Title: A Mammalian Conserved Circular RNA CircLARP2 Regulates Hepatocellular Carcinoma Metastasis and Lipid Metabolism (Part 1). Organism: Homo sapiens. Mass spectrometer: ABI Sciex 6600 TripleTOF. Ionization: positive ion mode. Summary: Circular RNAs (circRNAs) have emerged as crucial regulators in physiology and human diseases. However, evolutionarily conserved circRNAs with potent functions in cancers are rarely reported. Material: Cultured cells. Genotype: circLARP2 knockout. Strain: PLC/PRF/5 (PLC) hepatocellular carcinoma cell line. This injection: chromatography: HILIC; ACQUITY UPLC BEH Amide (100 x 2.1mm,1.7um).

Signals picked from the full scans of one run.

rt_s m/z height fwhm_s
410 242.078 4.7e3 5
411 459.168 6.7e3 5
411 430.227 5.1e3 6
411 452.208 3.9e3 6
411 233.112 3.2e3 4
411 475.137 3.1e3 6
411 468.180 3.0e3 4
411 643.299 2.1e3 4
412 171.076 1.2e4 5
412 304.114 8.7e3 4
412 326.096 7.9e3 5
412 468.185 2.5e3 8
412 229.118 1.9e4 6
412 241.079 1.1e4 6
412 116.070 7.3e3 7
412 202.070 6.6e3 5
412 98.059 5.2e3 5
412 257.052 3.3e3 5
412 90.055 3.0e3 6
412 838.464 2.5e3 5
413 363.185 9.2e3 6
414 249.094 8.8e3 6
414 636.082 8.2e3 4
414 385.166 2.9e3 5
414 401.142 2.7e3 6
414 374.216 2.6e3 7
414 264.107 2.4e3 15
415 265.069 7.6e3 8
415 210.087 3.6e3 10
415 201.086 2.4e3 4
415 374.210 2.3e3 6
416 355.072 1.5e4 5
416 377.053 6.5e3 5
416 201.015 6.3e3 15
416 222.997 3.7e3 15
416 393.026 2.2e3 5
416 415.142 1.1e4 6
416 431.116 5.7e3 4
416 612.071 5.7e3 5
416 260.171 3.0e3 19
416 250.096 2.6e3 8
416 276.165 2.5e3 14
416 308.092 2.5e3 6
416 289.161 2.4e3 13
416 393.161 2.4e3 5
417 331.110 1.0e4 14
417 527.154 3.7e3 7
417 274.067 3.6e3 9
417 452.092 2.5e3 4
417 543.129 2.2e3 6
418 389.175 6.5e3 4
418 309.128 3.6e3 15
418 348.175 3.2e3 8
418 770.905 2.8e3 7
419 347.084 7.4e3 11
419 261.144 5.8e3 6
419 471.227 2.1e3 7
420 516.188 2.2e3 5
420 310.174 2.6e3 9
421 260.053 8.6e3 7
421 231.097 8.3e3 7
421 271.088 7.8e3 7
421 282.033 4.6e3 7
421 447.216 4.0e3 5
421 173.020 2.4e3 7
421 106.048 2.2e3 7
422 486.179 8.6e3 4
422 445.150 8.6e3 4
422 120.065 6.4e3 9
422 461.124 3.9e3 4
422 502.152 3.5e3 4
422 423.170 2.9e3 4
422 242.041 2.7e3 7
422 417.267 2.5e3 4
422 287.065 2.3e3 8
423 652.077 1.1e4 4
423 717.869 4.6e3 9
423 495.180 3.6e3 6
423 674.998 2.4e3 5
423 419.188 2.1e3 4
424 246.155 5.7e3 16
424 605.306 3.1e3 7
424 674.060 2.9e3 5
424 262.149 2.9e3 20
424 674.655 2.5e3 16
425 187.071 5.0e3 4
425 361.169 4.8e3 5
425 666.995 4.2e3 15
425 555.309 2.6e3 8
425 667.995 2.1e3 16
425 227.063 1.8e4 7
425 188.055 1.0e4 7
425 361.173 6.1e3 7
425 243.035 5.7e3 6
425 306.129 5.4e3 8
425 328.108 3.2e3 7
426 130.049 1.3e4 7
426 295.094 4.6e3 16
426 513.128 4.0e3 7
426 142.048 3.4e3 7
426 359.201 3.3e3 16
426 134.044 2.7e3 4
426 674.320 2.5e3 14
426 267.095 2.2e3 5
427 546.199 5.4e3 6
427 373.217 3.6e3 13
427 328.112 2.7e3 8
427 76.039 2.6e3 7
427 303.176 2.3e3 7
427 674.664 2.2e3 7
428 329.190 4.6e3 12
429 575.215 1.2e4 5
429 931.448 3.2e3 6
429 391.179 2.4e3 5
430 502.173 5.6e3 4
430 412.110 3.5e3 4
430 560.074 3.4e3 5
430 403.190 2.8e3 6
430 518.147 2.7e3 4
430 645.346 2.2e3 8
431 472.163 1.3e4 4
431 761.189 6.7e3 4
431 488.135 4.6e3 4
431 429.157 4.3e3 6
431 289.004 4.3e3 9
431 300.056 2.8e3 3
431 783.172 2.8e3 5
431 381.099 2.6e3 4
431 261.154 2.5e3 8
431 361.207 2.3e3 11
431 257.071 2.1e3 9
432 284.083 4.9e3 5
432 611.087 4.0e3 4
432 320.033 3.4e3 6
432 282.996 2.1e3 10
433 479.241 5.5e3 6
433 298.097 3.2e3 6
433 442.144 2.4e3 5
433 464.126 2.2e3 4
433 307.099 2.2e3 4
434 527.157 5.3e3 3
434 318.175 3.8e3 18
434 375.221 2.2e3 7
435 810.129 8.4e3 6
435 472.272 3.8e3 5
435 368.153 3.1e3 5
435 517.260 3.0e3 5
435 358.205 2.7e3 9
435 832.111 2.4e3 5
435 276.118 1.2e4 8
435 580.021 4.5e3 5
435 586.027 3.3e3 4
435 373.169 2.9e3 5
435 656.198 2.8e3 4
435 827.387 2.2e3 5
436 221.075 5.0e3 5
436 505.236 3.2e3 5
436 546.040 3.2e3 5
436 274.091 2.9e3 5
436 309.128 2.4e3 9
436 446.103 2.4e3 4
436 347.155 2.3e3 7
436 147.076 2.1e3 6
437 686.095 1.1e4 5
437 235.091 1.1e4 8
437 213.015 1.0e4 19
437 157.060 7.4e3 54
437 262.049 7.2e3 8
437 784.059 5.5e3 4
437 724.086 3.4e3 4
437 662.050 3.4e3 5
437 336.138 2.9e3 8
437 1105.114 2.4e3 3
437 70.065 2.2e3 50
438 298.051 1.2e4 10
438 250.092 1.2e4 6
438 375.183 1.1e4 4
438 248.087 8.2e3 6
438 258.662 5.3e3 16
438 801.442 5.0e3 4
438 807.397 3.8e3 7
438 638.083 3.8e3 4
438 385.170 3.3e3 9
438 516.312 2.7e3 6
438 488.277 2.3e3 5
438 344.233 2.2e3 5
438 232.082 1.3e4 6
438 282.117 9.6e3 12
438 444.089 6.6e3 4
438 133.061 6.0e3 6
438 220.080 5.3e3 12
438 359.155 4.7e3 6
438 305.143 4.5e3 6
438 310.110 3.8e3 12
438 365.134 3.5e3 4
438 367.063 3.2e3 14
438 399.185 2.8e3 5
438 286.663 2.8e3 3
438 651.090 2.4e3 4
438 233.057 2.3e3 10
438 268.107 2.2e3 7
439 405.196 1.2e4 5
439 339.139 9.7e3 3
439 245.075 4.6e3 5
439 284.079 3.3e3 10
439 245.039 3.2e3 8
439 246.095 2.9e3 12
439 252.105 2.2e3 12
440 565.135 9.0e3 6
440 244.092 7.7e3 5
440 529.059 7.0e3 7
440 357.056 7.0e3 5
440 290.099 4.2e3 12
440 293.101 3.3e3 7
440 380.126 2.2e3 5
440 422.033 1.1e4 4
440 625.114 1.0e4 5
440 261.036 8.0e3 4
440 538.149 6.6e3 3
440 1012.085 6.3e3 4
440 811.167 3.4e3 5
440 222.097 3.3e3 3
440 448.120 2.2e3 5
441 809.010 1.8e4 4
441 303.135 7.7e3 6
441 646.043 4.2e3 6
441 292.983 3.3e3 3
441 307.032 2.6e3 4
441 274.970 2.5e3 5
441 572.063 2.4e3 5
441 227.066 2.3e3 5
441 203.457 2.2e3 4
442 610.242 1.1e4 4
442 98.059 1.0e4 4
442 97.028 1.0e4 16
442 830.989 9.2e3 6
442 109.028 6.6e3 5
442 338.340 6.5e3 11
442 442.964 6.4e3 4
442 150.054 5.6e3 3
442 420.158 5.5e3 6
442 84.044 4.5e3 6
442 325.043 3.3e3 6
442 389.156 2.9e3 5
442 80.050 2.9e3 4
442 127.038 8.9e3 5
442 257.930 8.1e3 7
442 108.044 7.3e3 4
442 292.110 4.6e3 4
442 852.970 3.5e3 7
442 345.106 3.4e3 4
442 472.201 2.7e3 5
443 257.933 7.1e3 6
443 489.584 2.4e3 4
444 249.053 1.4e4 31
444 333.140 3.6e3 7
444 888.139 3.0e3 4
445 965.136 5.9e3 5
445 378.069 4.8e3 5
445 425.200 3.6e3 6
445 258.665 3.3e3 7
445 452.184 2.8e3 4
445 483.070 1.0e4 5
445 511.090 7.3e3 5
445 833.456 5.5e3 5
445 652.051 4.4e3 8
445 93.044 3.8e3 9
445 360.058 3.8e3 5
445 296.113 3.5e3 7
445 264.037 2.8e3 4
445 574.300 2.7e3 20
445 245.061 2.7e3 5
445 376.168 2.4e3 5
446 387.197 1.1e4 7
446 285.118 9.2e3 8
446 511.097 6.3e3 5
446 267.023 4.9e3 9
446 250.092 4.0e3 11
446 818.210 3.9e3 5
446 426.047 3.8e3 6
446 591.209 3.7e3 5
446 465.229 2.9e3 6
446 451.237 2.8e3 6
446 345.212 2.2e3 8
447 112.999 1.6e4 15
447 641.236 8.2e3 4
447 742.284 3.7e3 3
447 250.095 2.8e3 6
447 840.194 2.7e3 4
447 206.055 2.6e3 9
447 657.209 2.4e3 3
447 415.141 2.3e3 3
448 399.143 1.2e4 8
448 818.377 7.0e3 4
448 370.051 5.2e3 7
448 365.136 3.5e3 14
448 547.243 3.0e3 6
448 545.920 2.9e3 5
449 175.118 1.1e4 7
449 271.102 7.5e3 9
449 134.043 5.8e3 5
449 870.063 3.1e3 4
449 862.736 3.0e3 6
449 544.304 2.9e3 6
449 195.002 2.6e3 6
449 191.065 1.1e4 5
449 345.245 3.8e3 7
450 314.084 1.5e4 2
450 362.012 7.5e3 2
450 637.133 5.7e3 3
450 330.057 5.7e3 3
451 274.091 8.6e3 5
451 173.020 5.8e3 14
451 483.118 3.1e3 5
451 329.039 2.6e3 3
451 484.114 2.5e3 4
451 517.120 2.3e3 4
451 347.168 2.2e3 5
451 460.237 2.2e3 7
452 499.114 1.6e4 4
452 535.095 4.7e3 4
452 426.043 4.5e3 8
452 611.021 2.9e3 10
452 80.973 2.3e3 12
453 942.106 1.3e4 5
453 136.061 1.2e4 24
453 289.049 1.1e4 5
453 235.071 4.3e3 6
453 298.114 3.8e3 4
453 381.116 2.7e3 6
453 310.042 2.6e3 13
453 366.141 2.5e3 8
453 510.120 2.2e3 5
453 290.019 1.6e4 7
453 589.040 9.1e3 7
453 97.028 6.5e3 4
453 138.054 5.4e3 14
453 442.964 3.0e3 8
453 368.108 2.6e3 3
453 276.142 2.5e3 17
453 826.038 2.3e3 3
454 292.981 1.3e4 3
454 809.006 1.2e4 4
454 567.060 1.2e4 6
454 274.971 9.3e3 5
454 585.127 6.3e3 5
454 307.092 5.3e3 5
454 830.987 4.9e3 5
454 528.192 4.5e3 5
454 227.064 3.5e3 7
454 739.727 3.3e3 3
454 367.132 3.2e3 6
454 852.968 3.0e3 6
454 374.094 2.6e3 6
454 729.051 2.2e3 5
455 469.101 1.7e4 5
455 778.095 1.7e4 4
455 387.056 8.2e3 5
455 800.075 6.7e3 6
455 989.132 5.9e3 5
455 371.262 5.7e3 11
455 749.276 5.5e3 5
455 123.978 4.8e3 5
455 881.773 3.5e3 3
455 122.995 3.2e3 6
455 661.111 2.8e3 9
455 415.119 2.7e3 7
455 605.009 2.7e3 7
455 426.048 2.7e3 11
455 292.010 2.5e3 4
455 661.839 2.3e3 3
455 559.102 1.9e4 6
455 634.109 1.8e4 4
455 343.111 1.4e4 6
455 638.019 7.9e3 7
455 234.023 6.9e3 7
455 505.160 5.9e3 6
455 482.577 5.8e3 5
455 167.019 5.3e3 5
455 458.126 5.1e3 5
455 483.041 4.6e3 7
455 421.767 4.3e3 4
455 465.033 3.3e3 7
455 249.999 3.2e3 7
455 779.090 3.0e3 5
455 111.091 2.6e3 86
455 456.074 2.4e3 5
455 845.143 2.3e3 4
456 325.101 1.6e4 5
456 259.128 1.0e4 8
456 550.123 1.0e4 7
456 136.047 8.2e3 8
456 382.099 3.6e3 8
456 656.094 3.3e3 5
456 291.022 2.5e3 7
456 213.124 2.4e3 7
456 532.772 2.4e3 15
456 394.123 2.2e3 3
457 515.193 5.9e3 5
457 395.111 5.3e3 7
